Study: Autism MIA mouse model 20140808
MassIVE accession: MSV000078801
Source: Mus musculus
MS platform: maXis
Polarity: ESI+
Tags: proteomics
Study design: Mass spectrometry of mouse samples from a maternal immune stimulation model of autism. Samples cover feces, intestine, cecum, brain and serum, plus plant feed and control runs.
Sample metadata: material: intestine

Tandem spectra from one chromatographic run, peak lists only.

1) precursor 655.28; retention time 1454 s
252.12 26
292.10 28
444.25 30
506.83 33
538.26 28
549.62 46
551.32 33
553.23 30
560.88 28
565.20 38
586.34 28
597.27 27
605.79 41
607.24 26
613.47 32
623.17 36
655.28 100
655.35 33

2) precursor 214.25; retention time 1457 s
59.05 30
67.10 32
124.97 31
128.97 33
133.98 100
141.94 32
142.99 38
145.04 35
146.92 30
149.07 29
172.04 31
172.97 32
174.99 32
176.06 34
190.46 31
192.99 33
197.03 32
214.25 77

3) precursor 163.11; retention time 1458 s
91.51 40
101.04 100
101.95 45
107.59 38
109.02 40
110.04 78
114.95 38
115.96 47
120.03 43
121.55 44
124.97 51
127.09 45
128.06 44
138.04 43
138.93 37
139.56 52
142.98 43
148.56 40

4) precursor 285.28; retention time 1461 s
85.62 34
103.08 45
106.08 100
144.96 34
177.16 35
185.91 38
188.98 35
207.39 35
218.68 40
221.94 48
226.93 33
231.13 35
239.84 37
240.91 35
244.27 44
253.56 43
270.94 41
285.27 44

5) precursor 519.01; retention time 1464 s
189.09 25
294.97 34
312.83 29
358.87 28
359.80 29
396.88 26
406.96 25
427.13 24
433.64 32
450.84 28
480.48 31
482.69 31
483.27 30
496.06 32
498.27 26
498.49 100
507.49 26
516.20 26

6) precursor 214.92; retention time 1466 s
91.06 75
95.08 93
124.98 85
134.48 100
140.02 72
149.03 75
161.96 66
167.04 79
172.95 74
173.02 72
175.03 69
181.46 91
191.94 75
193.52 75
194.03 82
194.55 78
202.54 81
209.94 87

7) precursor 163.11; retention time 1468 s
79.22 11
101.04 47
111.04 11
119.04 20
121.55 19
122.47 11
124.98 16
128.05 22
129.06 17
133.98 27
137.06 19
139.56 100
140.06 21
140.55 11
148.56 20
149.07 15
150.49 13
160.97 11

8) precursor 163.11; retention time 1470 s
97.95 39
101.03 49
113.04 28
115.97 30
119.05 50
121.55 32
124.98 27
128.05 52
130.55 67
133.98 30
137.06 29
137.56 29
139.56 100
140.07 28
144.96 27
148.56 77
149.07 30
149.57 30

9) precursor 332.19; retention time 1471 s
101.95 34
154.13 29
157.54 34
223.17 26
228.19 26
235.10 31
236.93 34
237.15 30
251.92 31
275.92 30
277.12 32
297.57 31
297.90 40
300.43 27
302.40 34
314.89 26
324.72 41
332.19 100

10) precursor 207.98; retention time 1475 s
79.82 39
121.01 46
123.05 29
125.98 26
140.84 25
155.66 23
156.98 24
157.98 39
161.94 24
161.96 30
162.98 29
166.96 56
168.93 29
175.96 39
184.97 100
188.97 29
193.00 27
197.02 27

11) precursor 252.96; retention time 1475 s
73.23 51
149.05 39
158.14 51
164.93 44
165.92 39
172.99 49
178.12 48
182.20 47
184.60 41
191.60 38
198.95 39
201.11 39
216.94 99
230.94 42
234.01 42
234.95 100
241.94 52
252.96 67

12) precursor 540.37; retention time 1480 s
312.03 26
342.99 29
355.04 26
365.33 29
446.45 32
481.48 31
498.50 89
498.99 51
499.51 28
507.49 100
508.01 33
509.98 28
510.01 28
510.51 33
518.82 35
521.32 31
522.36 31
540.37 30

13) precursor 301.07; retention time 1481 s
83.16 35
108.21 55
129.09 36
158.93 37
203.90 38
212.92 45
218.93 42
227.43 51
229.07 50
230.92 38
230.94 36
232.97 37
239.12 38
261.42 44
263.26 38
280.26 100
281.27 92
286.95 50

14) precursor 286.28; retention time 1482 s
78.11 18
100.08 16
105.07 20
115.31 17
161.06 20
163.97 16
182.09 16
201.06 20
207.92 22
235.95 16
238.94 17
264.17 17
264.95 18
265.09 19
267.01 19
268.26 100
269.92 22
286.27 32

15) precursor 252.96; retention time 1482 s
119.97 40
140.92 44
155.47 44
159.07 46
162.22 50
171.02 48
175.14 51
185.09 40
198.93 55
216.92 69
216.94 79
217.10 47
227.96 49
232.45 40
234.96 98
235.95 57
244.14 45
252.96 100

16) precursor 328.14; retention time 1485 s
158.02 19
226.95 17
238.61 20
241.46 17
268.90 16
274.08 17
276.41 16
293.58 16
294.58 18
297.55 17
297.94 20
298.13 20
298.64 19
309.97 20
310.12 15
310.90 17
311.07 17
328.14 100

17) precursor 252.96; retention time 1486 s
163.96 17
164.92 18
174.02 15
177.39 15
191.95 17
198.93 25
201.17 15
216.94 30
219.94 17
228.95 17
233.07 18
233.13 18
234.95 100
239.93 16
240.44 20
248.88 18
250.95 17
252.95 39

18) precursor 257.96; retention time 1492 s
121.24 35
124.98 40
129.70 37
144.91 36
155.91 34
174.99 32
177.52 36
198.93 45
213.11 34
213.92 32
214.92 36
219.93 46
220.09 44
228.17 33
234.96 100
236.94 33
237.93 36
257.96 82

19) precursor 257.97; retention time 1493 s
119.92 43
141.99 44
198.94 81
200.95 61
205.64 47
210.47 47
218.16 44
220.07 51
227.02 49
232.93 63
234.94 100
243.02 45
246.11 48
247.09 49
250.94 43
252.95 77
256.30 43
257.96 68

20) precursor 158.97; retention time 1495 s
67.01 31
95.24 30
106.99 35
108.47 31
110.01 29
115.97 53
119.55 34
124.97 44
125.98 33
130.88 31
130.96 38
133.98 100
142.98 36
143.96 40
147.04 33
148.57 31
149.32 33
156.95 30

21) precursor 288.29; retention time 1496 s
47.35 46
180.95 40
183.89 38
191.57 40
229.66 45
234.97 38
237.03 37
238.16 47
247.01 36
247.06 39
265.08 63
266.93 38
270.27 38
274.10 41
278.63 37
288.23 40
288.29 100
288.34 44

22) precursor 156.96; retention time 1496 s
106.99 46
115.94 47
115.97 54
116.96 50
116.98 61
123.54 54
124.97 75
125.97 50
131.98 49
132.98 45
133.98 100
134.98 46
136.01 52
138.97 46
142.98 96
143.48 52
143.58 56
144.58 45

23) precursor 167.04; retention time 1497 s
63.17 29
84.96 30
108.00 48
115.97 35
118.06 32
125.99 100
126.99 34
132.05 32
133.02 38
133.98 38
135.57 40
136.08 49
136.96 29
144.00 38
148.08 32
153.07 34
154.98 46
162.00 29

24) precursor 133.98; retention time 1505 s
82.61 47
87.67 50
98.46 51
110.98 43
115.06 61
115.97 45
124.97 27
125.98 42
133.98 100

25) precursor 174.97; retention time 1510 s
106.99 27
114.97 42
118.94 50
125.97 33
130.01 40
132.90 36
138.95 85
138.98 32
142.98 37
152.58 27
152.91 49
160.97 31
163.97 87
170.97 45
172.97 36
173.46 38
174.97 100
175.14 39

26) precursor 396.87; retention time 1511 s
137.04 48
230.86 44
301.16 44
310.89 61
317.23 45
328.20 49
336.89 45
346.86 45
353.23 45
354.89 100
356.41 55
359.88 57
360.96 47
366.87 55
377.74 45
379.31 43
395.31 47
397.23 51

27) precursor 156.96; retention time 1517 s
65.19 19
90.09 15
97.95 19
106.97 20
106.99 41
107.47 24
115.03 17
116.97 31
124.97 59
126.97 22
133.98 100
134.48 24
134.98 23
136.97 23
142.98 51
146.48 21
152.95 24
153.13 15

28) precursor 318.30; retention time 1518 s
173.51 15
188.96 18
197.91 15
215.12 17
241.92 15
257.89 16
262.41 16
267.91 15
274.88 16
282.27 26
285.62 23
286.13 17
297.90 15
298.94 16
300.29 22
311.07 16
316.33 72
318.30 100

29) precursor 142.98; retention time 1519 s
72.45 33
88.95 48
103.96 67
107.46 35
121.96 34
125.65 5
125.99 42
131.96 49
133.98 100
142.98 12

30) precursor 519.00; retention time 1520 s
90.61 30
154.12 35
167.03 30
175.98 40
329.88 28
339.99 44
348.48 25
425.22 30
429.98 33
436.14 43
454.81 26
480.55 28
490.23 28
498.49 64
498.98 28
507.48 100
517.38 26
519.01 31

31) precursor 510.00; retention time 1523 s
162.11 31
171.06 35
185.03 33
197.13 27
221.47 37
241.17 32
249.18 28
317.22 31
332.21 32
371.25 27
431.81 33
432.86 43
434.83 49
458.83 34
468.83 34
476.31 30
496.26 100
508.29 38

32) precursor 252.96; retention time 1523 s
150.96 48
172.97 41
177.85 46
181.14 44
182.41 41
198.93 37
216.95 45
219.94 42
225.56 51
233.15 37
234.95 100
235.96 58
236.95 62
237.12 40
239.93 48
240.44 47
243.61 39
252.96 75

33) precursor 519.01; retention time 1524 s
128.01 26
269.07 26
276.99 32
367.31 35
367.96 29
390.83 30
398.84 27
420.31 35
426.83 26
461.16 27
461.53 32
476.31 30
480.49 49
483.77 26
489.47 26
498.49 100
507.49 40
508.00 29

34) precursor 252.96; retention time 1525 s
121.10 47
164.98 49
168.94 44
172.01 43
194.13 51
198.92 53
200.95 62
202.90 45
208.43 54
209.98 50
215.51 44
216.94 47
217.94 57
227.83 51
234.95 100
236.95 46
242.44 43
252.95 43

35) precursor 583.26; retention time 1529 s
156.99 16
219.57 11
242.13 11
253.13 13
279.11 21
297.12 100
298.12 17
299.14 16
345.16 12
394.55 12
398.20 12
455.72 13
456.20 13
459.23 11
473.63 11
490.52 13
518.79 11
583.25 66

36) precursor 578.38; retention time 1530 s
63.52 88
157.10 75
203.18 68
207.02 67
282.10 70
297.12 61
378.94 77
464.82 63
487.23 72
490.55 91
523.22 74
536.25 65
558.32 70
560.36 65
560.82 100
561.36 63
578.33 60
578.39 72

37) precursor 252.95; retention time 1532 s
62.86 28
128.99 29
137.88 30
170.22 37
190.98 37
196.94 31
198.93 60
216.94 54
221.90 29
231.42 29
231.60 31
234.95 100
236.94 58
236.97 31
237.94 30
239.44 28
248.93 30
252.95 41

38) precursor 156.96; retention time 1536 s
59.81 48
97.96 36
107.46 32
115.97 36
117.00 42
123.99 40
124.97 41
125.20 41
125.48 32
133.98 82
134.98 38
135.57 37
135.98 35
142.98 100
143.98 38
146.01 33
151.99 44
156.96 38

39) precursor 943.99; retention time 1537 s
580.79 24
654.32 26
738.69 29
749.63 25
771.29 22
779.15 22
781.62 24
798.69 24
802.13 27
829.49 33
835.65 25
848.64 21
869.19 23
878.06 25
888.58 29
898.64 27
943.99 100
944.07 33

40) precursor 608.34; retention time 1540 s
131.09 58
411.36 56
427.74 62
428.33 58
491.80 64
528.92 53
529.36 73
533.06 73
540.99 67
542.14 58
547.10 64
565.11 64
577.57 85
585.78 59
600.80 59
600.95 94
606.32 86
608.34 100

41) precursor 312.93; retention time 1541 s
47.71 23
106.09 23
165.09 24
195.41 20
223.15 23
225.98 20
234.31 22
256.60 25
259.45 20
269.92 20
274.09 21
276.91 36
276.93 43
277.41 22
298.32 21
300.40 21
312.91 20
313.20 100

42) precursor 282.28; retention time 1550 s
135.63 48
152.99 48
154.95 38
183.92 36
191.05 49
199.07 36
219.08 42
232.96 42
239.93 82
240.94 51
241.95 38
249.94 54
250.10 43
255.10 47
263.02 39
270.48 39
272.20 42
282.28 100

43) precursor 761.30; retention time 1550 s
54.01 28
119.08 30
214.12 35
299.14 100
323.13 22
329.85 27
371.14 25
475.17 26
476.17 26
486.80 27
494.88 25
583.22 24
632.67 25
677.38 25
685.20 32
685.66 26
687.22 29
759.35 27

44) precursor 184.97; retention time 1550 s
49.02 52
88.95 64
97.97 39
103.04 45
107.98 44
115.97 51
124.97 79
125.97 44
127.10 40
133.98 100
135.98 45
142.99 73
163.96 93
166.94 49
167.01 40
167.08 52
173.96 45
184.99 45

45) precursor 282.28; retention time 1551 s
217.18 9
227.69 9
233.90 8
242.89 10
242.98 9
246.93 8
247.43 9
249.89 9
252.27 12
255.96 8
257.93 9
258.71 10
260.91 10
261.43 11
266.55 9
267.90 10
269.92 8
282.28 100

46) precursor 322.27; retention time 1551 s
176.44 32
205.88 30
214.11 34
221.06 26
247.59 36
252.92 32
258.86 28
262.13 30
267.99 32
269.64 32
270.54 36
272.89 29
276.92 38
278.89 30
280.89 33
287.91 34
299.90 32
322.28 100

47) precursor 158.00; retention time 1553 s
88.27 6
99.23 6
106.50 22
106.99 9
111.96 19
115.97 22
116.47 19
123.56 14
124.98 31
133.98 100
134.48 12
134.95 13
135.30 6
142.98 47
143.49 23
150.98 14
155.50 4
157.95 15

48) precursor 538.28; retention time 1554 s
137.96 28
148.01 27
257.10 26
282.28 25
352.93 25
374.01 36
410.85 31
413.27 24
422.74 27
439.29 26
439.51 23
439.86 27
456.32 31
498.49 100
498.98 27
507.98 30
514.19 25
521.77 25

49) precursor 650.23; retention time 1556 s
175.15 35
266.09 36
299.14 49
355.13 39
392.87 35
462.00 37
477.83 44
487.80 44
535.22 35
547.39 42
548.95 36
553.23 49
554.26 56
570.47 44
570.84 51
572.25 100
572.34 42
573.25 76

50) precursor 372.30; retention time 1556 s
98.98 97
138.54 98
163.95 98
259.16 71
312.05 84
319.61 93
333.16 87
333.37 100
337.30 74
347.62 89
351.30 80
354.88 74
355.26 71
355.45 87
370.26 85
370.30 82
370.36 77
372.31 92

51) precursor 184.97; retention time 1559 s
97.96 58
99.97 45
115.45 49
115.97 48
116.97 47
122.95 44
126.00 46
130.95 44
133.98 55
134.94 46
138.96 45
141.96 38
142.98 100
145.95 40
146.99 36
163.96 56
164.46 44
174.99 54

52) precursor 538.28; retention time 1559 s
82.75 22
148.00 100
269.93 23
312.50 21
413.27 23
459.54 21
462.84 22
463.29 21
480.45 23
489.49 30
498.49 26
498.66 27
501.03 24
507.50 40
508.01 43
519.12 22
520.27 84
538.28 65

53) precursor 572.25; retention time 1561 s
226.96 39
310.60 34
334.88 39
429.71 38
439.53 35
458.96 51
467.31 37
469.45 40
489.85 35
509.06 35
522.36 34
534.19 42
537.25 43
537.48 33
553.22 39
553.30 49
570.24 54
572.25 100

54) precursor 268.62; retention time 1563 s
109.10 60
146.94 63
149.00 62
180.95 68
182.93 88
185.12 45
188.12 77
190.49 88
199.03 75
205.13 75
205.64 63
213.16 43
218.31 95
226.10 53
230.92 42
234.49 45
244.93 75
257.92 100

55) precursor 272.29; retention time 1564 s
136.93 11
153.61 10
165.92 11
174.99 10
200.93 13
203.65 10
206.58 10
216.39 12
217.07 11
228.12 10
231.43 10
233.12 11
239.54 11
242.45 11
250.93 10
269.96 11
272.09 10
272.30 100

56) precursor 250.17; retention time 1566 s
57.20 27
117.07 23
162.94 24
164.94 30
174.96 22
180.92 27
181.09 26
184.93 24
190.95 23
196.16 22
197.42 24
200.95 28
216.94 57
227.95 31
229.92 24
230.94 22
234.95 100
250.18 23

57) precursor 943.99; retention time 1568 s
137.13 30
219.07 33
225.17 17
664.85 33
676.84 23
712.87 17
748.49 17
750.74 20
781.02 18
800.26 33
808.64 32
815.91 38
829.65 24
835.10 27
876.13 21
936.23 26
943.70 32
943.99 100

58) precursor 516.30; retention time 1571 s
117.88 29
147.12 30
208.07 36
209.12 29
227.14 37
235.16 31
333.20 31
337.25 50
344.17 31
368.86 33
384.35 33
434.31 30
462.27 67
463.27 56
480.28 100
481.29 49
481.45 31
482.29 34

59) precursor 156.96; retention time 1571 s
88.95 26
97.96 17
105.95 17
106.96 22
107.96 20
107.99 18
110.52 25
116.93 20
116.97 22
117.47 18
124.97 36
126.98 22
133.98 100
134.47 22
142.98 72
143.48 19
154.42 25
156.97 17

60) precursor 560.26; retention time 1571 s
204.00 34
272.29 29
274.22 34
302.21 29
379.86 37
384.86 32
438.18 45
457.23 30
463.86 29
468.38 33
479.02 29
498.97 30
502.30 45
510.51 31
518.30 33
560.26 100
560.36 37
560.53 32
